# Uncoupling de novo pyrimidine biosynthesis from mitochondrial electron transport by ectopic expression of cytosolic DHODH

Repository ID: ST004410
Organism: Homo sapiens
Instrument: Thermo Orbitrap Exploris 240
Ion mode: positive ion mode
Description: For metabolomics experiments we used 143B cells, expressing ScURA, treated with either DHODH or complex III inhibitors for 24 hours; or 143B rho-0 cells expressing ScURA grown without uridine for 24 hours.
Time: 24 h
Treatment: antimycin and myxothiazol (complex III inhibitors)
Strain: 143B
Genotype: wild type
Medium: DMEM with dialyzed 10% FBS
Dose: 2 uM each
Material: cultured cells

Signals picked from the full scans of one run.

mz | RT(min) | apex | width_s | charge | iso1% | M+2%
546.355 | 1.39 | 1.2e5 | 20 | - | - | -
255.195 | 1.39 | 1.2e5 | 11 | - | - | -
348.275 | 1.39 | 1.1e5 | 10 | - | - | -
254.175 | 1.39 | 1.0e5 | 12 | - | - | -
466.329 | 1.39 | 1.0e5 | 7 | - | - | -
414.249 | 1.39 | 9.9e4 | 5 | - | - | -
228.196 | 1.41 | 1.0e6 | 13 | 1 | 16 | -
204.105 | 1.41 | 7.1e5 | 7 | - | - | -
316.285 | 1.41 | 5.7e5 | 16 | - | - | -
314.269 | 1.41 | 4.7e5 | 15 | - | - | -
199.169 | 1.41 | 2.9e5 | 15 | - | - | -
379.070 | 1.41 | 2.7e5 | 10 | - | - | -
83.777 | 1.41 | 2.5e5 | 8 | - | - | -
328.248 | 1.41 | 2.5e5 | 19 | - | - | -
211.169 | 1.41 | 2.3e5 | 15 | - | - | -
73.065 | 1.41 | 2.0e5 | 16 | - | - | -
505.212 | 1.41 | 1.9e5 | 7 | - | - | -
488.173 | 1.41 | 1.8e5 | 17 | - | - | -
161.042 | 1.41 | 1.8e5 | 9 | - | - | -
223.096 | 1.41 | 1.7e5 | 12 | - | - | -
241.143 | 1.41 | 1.7e5 | 16 | - | - | -
564.359 | 1.41 | 1.7e5 | 13 | - | - | -
520.340 | 1.41 | 1.6e5 | 20 | - | - | -
234.149 | 1.41 | 1.5e5 | 14 | - | - | -
199.133 | 1.41 | 1.5e5 | 10 | - | - | -
398.115 | 1.41 | 1.5e5 | 6 | - | - | -
213.112 | 1.41 | 1.5e5 | 14 | - | - | -
115.112 | 1.41 | 1.4e5 | 5 | - | - | -
254.248 | 1.41 | 1.3e5 | 7 | - | - | -
327.138 | 1.41 | 1.3e5 | 10 | - | - | -
286.201 | 1.41 | 1.3e5 | 13 | - | - | -
423.206 | 1.41 | 1.1e5 | 9 | - | - | -
171.138 | 1.41 | 9.8e4 | 7 | - | - | -
163.075 | 1.43 | 9.3e5 | 12 | 1 | 11 | -
225.148 | 1.43 | 7.1e5 | 14 | - | - | -
181.122 | 1.43 | 3.2e5 | 15 | - | - | -
434.339 | 1.43 | 2.5e5 | 20 | - | - | -
279.170 | 1.43 | 2.2e5 | 8 | - | - | -
251.200 | 1.43 | 2.1e5 | 19 | - | - | -
229.143 | 1.43 | 2.1e5 | 11 | - | - | -
193.122 | 1.43 | 2.0e5 | 18 | - | - | -
212.201 | 1.43 | 1.8e5 | 10 | - | - | -
372.238 | 1.43 | 1.7e5 | 6 | - | - | -
233.190 | 1.43 | 1.7e5 | 22 | - | - | -
227.128 | 1.43 | 1.7e5 | 18 | - | - | -
123.080 | 1.43 | 1.7e5 | 16 | - | - | -
186.185 | 1.43 | 1.7e5 | 11 | - | - | -
155.047 | 1.43 | 1.7e5 | 7 | - | - | -
251.185 | 1.43 | 1.6e5 | 20 | - | - | -
410.120 | 1.43 | 1.6e5 | 17 | - | - | -
209.117 | 1.43 | 1.5e5 | 17 | - | - | -
326.233 | 1.43 | 1.4e5 | 17 | - | - | -
87.044 | 1.43 | 1.4e5 | 21 | - | - | -
221.154 | 1.43 | 1.4e5 | 10 | - | - | -
300.217 | 1.43 | 1.2e5 | 15 | - | - | -
113.060 | 1.43 | 1.2e5 | 6 | - | - | -
173.173 | 1.43 | 1.0e5 | 8 | - | - | -
336.275 | 1.43 | 8.8e4 | 7 | - | - | -
309.127 | 1.44 | 7.9e5 | 8 | 1 | 14 | -
358.223 | 1.44 | 6.9e5 | 10 | 1 | 20 | -
494.324 | 1.44 | 6.3e5 | 19 | - | - | -
476.307 | 1.44 | 4.4e5 | 10 | - | - | -
211.133 | 1.44 | 3.7e5 | 14 | - | - | -
579.285 | 1.44 | 3.3e5 | 6 | 1 | 39 | -
214.180 | 1.44 | 2.5e5 | 11 | - | - | -
224.186 | 1.44 | 2.2e5 | 8 | - | - | -
295.246 | 1.44 | 1.7e5 | 17 | - | - | -
131.107 | 1.44 | 1.7e5 | 10 | - | - | -
239.201 | 1.44 | 1.5e5 | 17 | - | - | -
196.170 | 1.44 | 1.5e5 | 14 | - | - | -
193.159 | 1.44 | 1.5e5 | 10 | - | - | -
336.251 | 1.44 | 1.4e5 | 11 | - | - | -
411.358 | 1.44 | 1.2e5 | 9 | - | - | -
105.034 | 1.44 | 1.2e5 | 6 | - | - | -
276.232 | 1.44 | 9.1e4 | 11 | - | - | -
167.083 | 1.44 | 8.8e4 | 5 | - | - | -
432.280 | 1.46 | 6.0e5 | 8 | - | - | -
227.164 | 1.46 | 4.2e5 | 12 | - | - | -
200.164 | 1.46 | 3.7e5 | 12 | - | - | -
217.107 | 1.46 | 3.4e5 | 9 | - | - | -
107.070 | 1.46 | 2.9e5 | 7 | - | - | -
153.091 | 1.46 | 2.2e5 | 14 | - | - | -
253.155 | 1.46 | 2.2e5 | 42 | - | - | -
89.060 | 1.46 | 2.1e5 | 23 | - | - | -
526.293 | 1.46 | 1.5e5 | 20 | - | - | -
342.239 | 1.46 | 1.4e5 | 7 | - | - | -
352.246 | 1.46 | 1.2e5 | 9 | - | - | -
115.075 | 1.46 | 1.1e5 | 14 | - | - | -
121.101 | 1.46 | 1.0e5 | 13 | - | - | -
433.342 | 1.46 | 9.8e4 | 7 | - | - | -
172.170 | 1.47 | 9.0e5 | 11 | - | - | -
186.149 | 1.47 | 4.1e5 | 10 | - | - | -
171.102 | 1.47 | 3.8e5 | 13 | - | - | -
272.258 | 1.47 | 3.8e5 | 17 | - | - | -
169.086 | 1.47 | 2.9e5 | 14 | - | - | -
390.132 | 1.47 | 2.4e5 | 10 | - | - | -
198.185 | 1.47 | 2.4e5 | 14 | - | - | -
332.280 | 1.47 | 1.9e5 | 12 | - | - | -
123.117 | 1.47 | 1.8e5 | 9 | - | - | -
243.207 | 1.47 | 1.8e5 | 6 | - | - | -
290.269 | 1.47 | 1.6e5 | 14 | - | - | -
238.144 | 1.47 | 1.5e5 | 12 | - | - | -
290.160 | 1.47 | 1.4e5 | 7 | - | - | -
191.143 | 1.47 | 1.3e5 | 10 | - | - | -
180.159 | 1.47 | 1.3e5 | 6 | - | - | -
363.178 | 1.47 | 1.2e5 | 9 | - | - | -
181.086 | 1.47 | 1.1e5 | 6 | - | - | -
334.155 | 1.47 | 8.9e4 | 6 | - | - | -
388.254 | 1.49 | 7.4e5 | 8 | 1 | 18 | -
468.309 | 1.49 | 5.4e5 | 15 | 1 | 29 | -
179.128 | 1.49 | 4.5e5 | 7 | - | - | -
228.159 | 1.49 | 4.4e5 | 12 | - | - | -
169.122 | 1.49 | 2.7e5 | 9 | - | - | -
190.090 | 1.49 | 2.5e5 | 6 | - | - | -
179.107 | 1.49 | 2.2e5 | 18 | - | - | -
240.159 | 1.49 | 2.1e5 | 13 | - | - | -
216.196 | 1.49 | 2.1e5 | 7 | - | - | -
371.327 | 1.49 | 2.0e5 | 13 | - | - | -
344.299 | 1.49 | 2.0e5 | 7 | - | - | -
346.259 | 1.49 | 1.9e5 | 14 | - | - | -
161.096 | 1.49 | 1.7e5 | 25 | - | - | -
97.065 | 1.49 | 1.7e5 | 17 | - | - | -
257.222 | 1.49 | 1.5e5 | 8 | - | - | -
215.128 | 1.49 | 1.5e5 | 14 | - | - | -
107.086 | 1.49 | 1.3e5 | 12 | - | - | -
518.322 | 1.49 | 1.0e5 | 9 | - | - | -
422.120 | 1.49 | 9.9e4 | 15 | - | - | -
230.175 | 1.50 | 1.4e6 | 6 | - | - | -
344.228 | 1.50 | 1.1e6 | 6 | 1 | 15 | -
183.102 | 1.50 | 5.9e5 | 10 | - | - | -
263.142 | 1.50 | 4.5e5 | 5 | - | - | -
265.155 | 1.50 | 3.1e5 | 6 | - | - | -
184.170 | 1.50 | 1.9e5 | 10 | - | - | -
245.201 | 1.50 | 1.6e5 | 20 | - | - | -
362.254 | 1.50 | 1.6e5 | 8 | - | - | -
117.091 | 1.50 | 1.6e5 | 12 | - | - | -
177.127 | 1.50 | 1.5e5 | 11 | - | - | -
109.101 | 1.50 | 1.5e5 | 10 | - | - | -
95.086 | 1.50 | 1.4e5 | 9 | - | - | -
288.290 | 1.50 | 1.4e5 | 8 | - | - | -
137.096 | 1.50 | 1.3e5 | 6 | - | - | -
194.154 | 1.50 | 1.3e5 | 8 | - | - | -
149.117 | 1.50 | 1.3e5 | 4 | - | - | -
383.327 | 1.50 | 1.3e5 | 6 | - | - | -
151.112 | 1.50 | 1.3e5 | 6 | - | - | -
220.133 | 1.50 | 1.2e5 | 20 | - | - | -
202.180 | 1.50 | 1.2e5 | 4 | - | - | -
433.284 | 1.50 | 1.1e5 | 6 | - | - | -
336.202 | 1.50 | 1.0e5 | 6 | - | - | -
218.154 | 1.50 | 8.7e4 | 7 | - | - | -
171.149 | 1.52 | 8.8e5 | 166 | - | - | -
172.133 | 1.52 | 8.6e5 | 7 | - | - | -
155.107 | 1.52 | 5.6e5 | 7 | - | - | -
146.118 | 1.52 | 5.0e5 | 7 | - | - | -
193.144 | 1.52 | 5.0e5 | 6 | - | - | -
173.117 | 1.52 | 1.6e5 | 9 | - | - | -
565.269 | 1.52 | 1.5e5 | 4 | - | - | -
192.102 | 1.52 | 1.5e5 | 9 | - | - | -
327.201 | 1.52 | 1.5e5 | 5 | - | - | -
149.096 | 1.52 | 1.2e5 | 8 | - | - | -
164.107 | 1.52 | 1.1e5 | 6 | - | - | -
86.097 | 1.52 | 1.1e5 | 11 | - | - | -
139.075 | 1.52 | 9.0e4 | 6 | - | - | -
300.202 | 1.53 | 1.2e6 | 6 | - | - | -
343.296 | 1.53 | 8.4e5 | 9 | - | - | -
283.175 | 1.53 | 6.3e5 | 6 | - | - | -
297.108 | 1.53 | 3.7e5 | 6 | - | - | -
174.149 | 1.53 | 3.1e5 | 8 | - | - | -
230.248 | 1.53 | 3.0e5 | 10 | - | - | -
328.223 | 1.53 | 2.1e5 | 6 | - | - | -
136.112 | 1.53 | 1.9e5 | 7 | - | - | -
330.228 | 1.53 | 1.8e5 | 6 | - | - | -
99.092 | 1.53 | 1.6e5 | 6 | - | - | -
139.112 | 1.53 | 1.2e5 | 8 | - | - | -
229.191 | 1.53 | 1.1e5 | 4 | - | - | -
165.112 | 1.55 | 8.2e5 | 5 | - | - | -
306.181 | 1.55 | 6.1e5 | 8 | - | - | -
244.154 | 1.55 | 4.6e5 | 7 | - | - | -
156.138 | 1.55 | 4.5e5 | 6 | - | - | -
164.074 | 1.55 | 4.3e5 | 5 | - | - | -
185.128 | 1.55 | 3.0e5 | 7 | - | - | -
122.096 | 1.55 | 2.5e5 | 7 | - | - | -
141.091 | 1.55 | 2.1e5 | 10 | - | - | -
274.274 | 1.55 | 1.9e5 | 23 | - | - | -
168.138 | 1.55 | 1.8e5 | 11 | - | - | -
146.096 | 1.55 | 1.3e5 | 10 | - | - | -
135.102 | 1.55 | 1.3e5 | 10 | - | - | -
201.112 | 1.55 | 1.2e5 | 11 | - | - | -
254.139 | 1.55 | 1.1e5 | 7 | - | - | -
515.169 | 1.56 | 1.3e6 | 3 | - | - | -
184.133 | 1.56 | 1.2e6 | 4 | - | - | -
186.112 | 1.56 | 1.0e6 | 6 | - | - | -
256.175 | 1.56 | 1.0e6 | 4 | - | - | -
176.074 | 1.56 | 8.6e5 | 4 | - | - | -
216.159 | 1.56 | 8.6e5 | 4 | - | - | -
167.107 | 1.56 | 8.6e5 | 10 | - | - | -
180.102 | 1.56 | 7.1e5 | 9 | - | - | -
249.127 | 1.56 | 7.1e5 | 4 | - | - | -
311.185 | 1.56 | 6.6e5 | 4 | - | - | -
240.142 | 1.56 | 6.4e5 | 5 | - | - | -
295.165 | 1.56 | 6.3e5 | 3 | - | - | -
228.123 | 1.56 | 5.9e5 | 4 | - | - | -
882.806 | 1.56 | 5.7e5 | 5 | - | - | -
237.123 | 1.56 | 5.2e5 | 3 | - | - | -
222.112 | 1.56 | 4.7e5 | 5 | - | - | -
202.144 | 1.56 | 4.5e5 | 5 | - | - | -
218.139 | 1.56 | 4.1e5 | 5 | - | - | -
226.144 | 1.56 | 3.9e5 | 5 | - | - | -
234.134 | 1.56 | 3.2e5 | 7 | - | - | -
240.123 | 1.56 | 3.2e5 | 7 | - | - | -
392.218 | 1.56 | 3.2e5 | 4 | - | - | -
132.102 | 1.56 | 3.0e5 | 7 | - | - | -
185.117 | 1.56 | 3.0e5 | 16 | - | - | -
196.097 | 1.56 | 3.0e5 | 5 | - | - | -
261.121 | 1.56 | 2.9e5 | 10 | - | - | -
414.333 | 1.56 | 2.9e5 | 5 | - | - | -
230.139 | 1.56 | 2.6e5 | 7 | - | - | -
260.149 | 1.56 | 2.5e5 | 6 | - | - | -
201.160 | 1.56 | 2.5e5 | 4 | - | - | -
199.096 | 1.56 | 2.4e5 | 10 | - | - | -
274.165 | 1.56 | 2.3e5 | 3 | - | - | -
216.123 | 1.56 | 2.3e5 | 11 | - | - | -
200.128 | 1.56 | 2.3e5 | 10 | - | - | -
182.118 | 1.56 | 2.3e5 | 6 | - | - | -
126.091 | 1.56 | 2.2e5 | 5 | - | - | -
214.144 | 1.56 | 2.2e5 | 5 | - | - | -
242.175 | 1.56 | 2.1e5 | 11 | - | - | -
165.091 | 1.56 | 2.1e5 | 13 | - | - | -
238.107 | 1.56 | 2.0e5 | 4 | - | - | -
246.134 | 1.56 | 2.0e5 | 10 | - | - | -
142.123 | 1.56 | 2.0e5 | 7 | - | - | -
257.149 | 1.56 | 1.8e5 | 7 | - | - | -
168.102 | 1.56 | 1.8e5 | 6 | - | - | -
212.128 | 1.56 | 1.7e5 | 7 | - | - | -
245.138 | 1.56 | 1.7e5 | 4 | - | - | -
133.086 | 1.56 | 1.6e5 | 6 | - | - | -
246.170 | 1.56 | 1.6e5 | 16 | - | - | -
127.075 | 1.56 | 1.5e5 | 12 | - | - | -
202.086 | 1.56 | 1.5e5 | 7 | - | - | -
158.118 | 1.56 | 1.5e5 | 6 | - | - | -
164.071 | 1.56 | 1.5e5 | 10 | - | - | -
280.155 | 1.56 | 1.4e5 | 4 | - | - | -
196.133 | 1.56 | 1.3e5 | 5 | - | - | -
224.128 | 1.56 | 1.2e5 | 8 | - | - | -
258.134 | 1.56 | 1.1e5 | 12 | - | - | -
178.086 | 1.56 | 1.1e5 | 10 | - | - | -
242.139 | 1.56 | 1.1e5 | 8 | - | - | -
162.091 | 1.56 | 1.1e5 | 10 | - | - | -
140.107 | 1.56 | 9.2e4 | 7 | - | - | -
165.076 | 1.58 | 1.4e6 | 5 | - | - | -
203.139 | 1.58 | 1.3e6 | 4 | - | - | -
229.155 | 1.58 | 1.3e6 | 4 | - | - | -
188.128 | 1.58 | 1.1e6 | 4 | - | - | -
189.123 | 1.58 | 8.1e5 | 4 | - | - | -
260.160 | 1.58 | 6.5e5 | 4 | - | - | -
302.160 | 1.58 | 5.2e5 | 5 | - | - | -
882.593 | 1.58 | 4.9e5 | 3 | 2 | 76 | -
882.664 | 1.58 | 4.8e5 | 4 | - | - | -
882.879 | 1.58 | 4.7e5 | 3 | - | - | -
882.951 | 1.58 | 4.5e5 | 3 | - | - | -
194.081 | 1.58 | 4.5e5 | 4 | - | - | -
219.134 | 1.58 | 3.7e5 | 7 | - | - | -
187.144 | 1.58 | 3.2e5 | 3 | - | - | -
882.736 | 1.58 | 3.2e5 | 5 | - | - | -
204.123 | 1.58 | 2.6e5 | 6 | - | - | -
232.154 | 1.58 | 2.6e5 | 6 | - | - | -
174.112 | 1.58 | 2.4e5 | 11 | - | - | -
226.107 | 1.58 | 2.4e5 | 5 | - | - | -
152.107 | 1.58 | 2.1e5 | 11 | - | - | -
267.145 | 1.58 | 2.1e5 | 5 | - | - | -
269.161 | 1.58 | 1.9e5 | 5 | - | - | -
823.888 | 1.58 | 1.8e5 | 6 | - | - | -
121.065 | 1.58 | 1.8e5 | 6 | - | - | -
144.982 | 1.58 | 1.7e5 | 9 | - | - | -
882.449 | 1.58 | 1.7e5 | 6 | - | - | -
166.086 | 1.58 | 1.6e5 | 6 | - | - | -
147.065 | 1.58 | 1.6e5 | 3 | - | - | -
318.155 | 1.58 | 1.5e5 | 4 | - | - | -
219.113 | 1.58 | 1.5e5 | 8 | - | - | -
244.118 | 1.58 | 1.4e5 | 7 | - | - | -
232.118 | 1.58 | 1.3e5 | 4 | - | - | -
388.197 | 1.60 | 7.8e5 | 6 | 1 | 20 | -
323.089 | 1.60 | 3.8e5 | 7 | - | - | -
156.981 | 1.60 | 3.6e5 | 11 | - | - | -
156.102 | 1.60 | 1.7e5 | 8 | - | - | -
273.091 | 1.60 | 1.5e5 | 17 | - | - | -
176.038 | 1.60 | 1.3e5 | 8 | - | - | -
158.081 | 1.60 | 1.1e5 | 12 | - | - | -
194.118 | 1.61 | 6.4e5 | 33 | - | - | -
216.067 | 1.61 | 3.1e5 | 30 | - | - | -
215.139 | 1.61 | 2.2e5 | 6 | - | - | -
158.096 | 1.61 | 2.0e5 | 11 | - | - | -
315.159 | 1.61 | 1.6e5 | 14 | - | - | -
236.073 | 1.61 | 1.2e5 | 31 | - | - | -
151.096 | 1.63 | 8.0e5 | 10 | - | - | -
250.051 | 1.63 | 5.3e5 | 28 | - | - | -
86.060 | 1.63 | 4.4e5 | 29 | - | - | -
375.099 | 1.63 | 4.0e5 | 7 | 1 | 19 | -
330.191 | 1.63 | 2.9e5 | 7 | - | - | -
148.043 | 1.63 | 2.1e5 | 5 | - | - | -
168.123 | 1.63 | 1.7e5 | 19 | - | - | -
142.086 | 1.63 | 1.1e5 | 14 | - | - | -
199.169 | 1.63 | 1.0e5 | 22 | - | - | -
193.095 | 1.63 | 9.0e4 | 19 | - | - | -
112.087 | 1.63 | 7.7e4 | 27 | - | - | -
146.165 | 1.64 | 2.4e5 | 23 | - | - | -
178.107 | 1.64 | 1.1e5 | 26 | - | - | -
170.096 | 1.64 | 1.1e5 | 25 | - | - | -
271.227 | 1.64 | 9.4e4 | 27 | - | - | -
354.036 | 1.64 | 8.4e4 | 23 | - | - | -
156.081 | 1.66 | 4.2e5 | 8 | - | - | -
423.183 | 1.66 | 9.8e4 | 25 | - | - | -
97.991 | 1.66 | 8.6e4 | 19 | - | - | -
172.097 | 1.67 | 7.7e5 | 15 | - | - | -
271.075 | 1.67 | 5.6e5 | 12 | - | - | -
399.027 | 1.67 | 1.7e5 | 13 | - | - | -
214.099 | 1.67 | 1.6e5 | 20 | - | - | -
146.027 | 1.67 | 1.4e5 | 11 | - | - | -
100.039 | 1.67 | 1.4e5 | 24 | - | - | -
166.107 | 1.67 | 8.5e4 | 34 | - | - | -
220.109 | 1.69 | 2.3e5 | 12 | - | - | -
182.081 | 1.69 | 1.1e5 | 8 | - | - | -
198.953 | 1.69 | 8.1e4 | 9 | - | - | -
410.041 | 1.69 | 7.9e4 | 16 | - | - | -
355.064 | 1.70 | 7.1e5 | 13 | 1 | 22 | -
206.139 | 1.70 | 2.6e5 | 14 | - | - | -
102.091 | 1.70 | 1.3e5 | 31 | - | - | -
220.129 | 1.70 | 1.2e5 | 6 | - | - | -
526.226 | 1.70 | 1.1e5 | 8 | - | - | -
323.181 | 1.70 | 1.1e5 | 9 | - | - | -
156.991 | 1.70 | 9.6e4 | 19 | - | - | -
226.927 | 1.70 | 9.2e4 | 7 | - | - | -
362.059 | 1.70 | 8.5e4 | 8 | - | - | -
461.211 | 1.72 | 7.0e5 | 7 | 1 | 26 | -
258.074 | 1.72 | 4.7e5 | 10 | - | - | -
160.076 | 1.72 | 2.4e5 | 10 | - | - | -
232.154 | 1.72 | 2.1e5 | 12 | - | - | -
114.089 | 1.72 | 1.2e5 | 6 | - | - | -
509.185 | 1.72 | 1.1e5 | 11 | - | - | -
250.129 | 1.72 | 1.0e5 | 11 | - | - | -
210.196 | 1.72 | 9.9e4 | 46 | - | - | -
204.087 | 1.72 | 7.8e4 | 10 | - | - | -
184.097 | 1.73 | 6.6e5 | 10 | 1 | 12 | -
453.188 | 1.73 | 5.1e5 | 12 | 1 | 18 | -
264.082 | 1.73 | 3.9e5 | 12 | - | - | -
72.081 | 1.73 | 1.3e5 | 30 | - | - | -
213.094 | 1.73 | 1.1e5 | 6 | - | - | -
475.170 | 1.73 | 1.0e5 | 11 | - | - | -
304.074 | 1.73 | 9.9e4 | 9 | - | - | -
483.193 | 1.73 | 9.6e4 | 8 | - | - | -
98.024 | 1.73 | 8.9e4 | 5 | - | - | -
160.097 | 1.73 | 8.6e4 | 14 | - | - | -
90.055 | 1.75 | 1.9e5 | 12 | - | - | -
130.086 | 1.75 | 1.6e5 | 45 | - | - | -
161.092 | 1.75 | 1.2e5 | 11 | - | - | -
488.182 | 1.75 | 1.2e5 | 21 | - | - | -
246.145 | 1.75 | 1.0e5 | 15 | - | - | -
435.177 | 1.75 | 9.5e4 | 12 | - | - | -
263.096 | 1.75 | 8.3e4 | 7 | - | - | -
212.090 | 1.77 | 1.6e5 | 11 | - | - | -
134.081 | 1.77 | 1.3e5 | 15 | - | - | -
139.050 | 1.77 | 1.0e5 | 14 | - | - | -
136.062 | 1.77 | 8.4e4 | 48 | - | - | -
175.087 | 1.80 | 1.4e5 | 13 | - | - | -
167.093 | 1.81 | 3.6e5 | 13 | - | - | -
110.060 | 1.81 | 1.5e5 | 15 | - | - | -
445.165 | 1.89 | 1.9e5 | 30 | - | - | -
166.975 | 1.92 | 1.0e5 | 25 | - | - | -
123.055 | 1.94 | 1.3e6 | 23 | - | - | -
203.103 | 1.94 | 1.2e5 | 13 | - | - | -
212.033 | 1.97 | 1.4e5 | 30 | - | - | -
256.059 | 1.97 | 9.4e4 | 23 | - | - | -
296.052 | 2.00 | 1.0e5 | 27 | - | - | -
128.954 | 2.02 | 2.4e5 | 26 | - | - | -
876.802 | 2.08 | 9.9e4 | 36 | - | - | -
85.076 | 2.11 | 9.0e5 | 4 | - | - | -
74.060 | 2.11 | 5.9e5 | 4 | - | - | -
103.087 | 2.11 | 3.5e5 | 5 | - | - | -
98.071 | 2.11 | 2.5e5 | 6 | - | - | -
85.076 | 2.19 | 8.9e5 | 4 | - | - | -
74.060 | 2.19 | 5.4e5 | 4 | - | - | -
103.087 | 2.19 | 3.3e5 | 4 | - | - | -
98.071 | 2.19 | 2.4e5 | 4 | - | - | -
101.071 | 2.19 | 1.5e5 | 4 | - | - | -
123.055 | 2.27 | 1.3e6 | 4 | - | - | -
680.480 | 2.28 | 9.1e4 | 65 | - | - | -
400.244 | 2.36 | 1.4e5 | 153 | - | - | -
383.218 | 2.36 | 8.0e4 | 65 | - | - | -
272.258 | 2.38 | 2.1e5 | 20 | 1 | 19 | -
225.196 | 2.38 | 1.9e5 | 15 | - | - | -
313.176 | 2.38 | 1.7e5 | 16 | - | - | -
262.144 | 2.38 | 1.1e5 | 8 | - | - | -
214.253 | 2.38 | 9.7e4 | 11 | - | - | -
240.171 | 2.38 | 9.1e4 | 10 | - | - | -
432.280 | 2.38 | 8.9e4 | 22 | - | - | -
227.175 | 2.38 | 8.5e4 | 8 | - | - | -
104.107 | 2.38 | 8.0e4 | 4 | - | - | -
202.180 | 2.39 | 1.0e6 | 5 | 1 | 9 | -
295.165 | 2.39 | 4.7e5 | 4 | 1 | 17 | -
330.202 | 2.39 | 4.4e5 | 4 | - | - | -
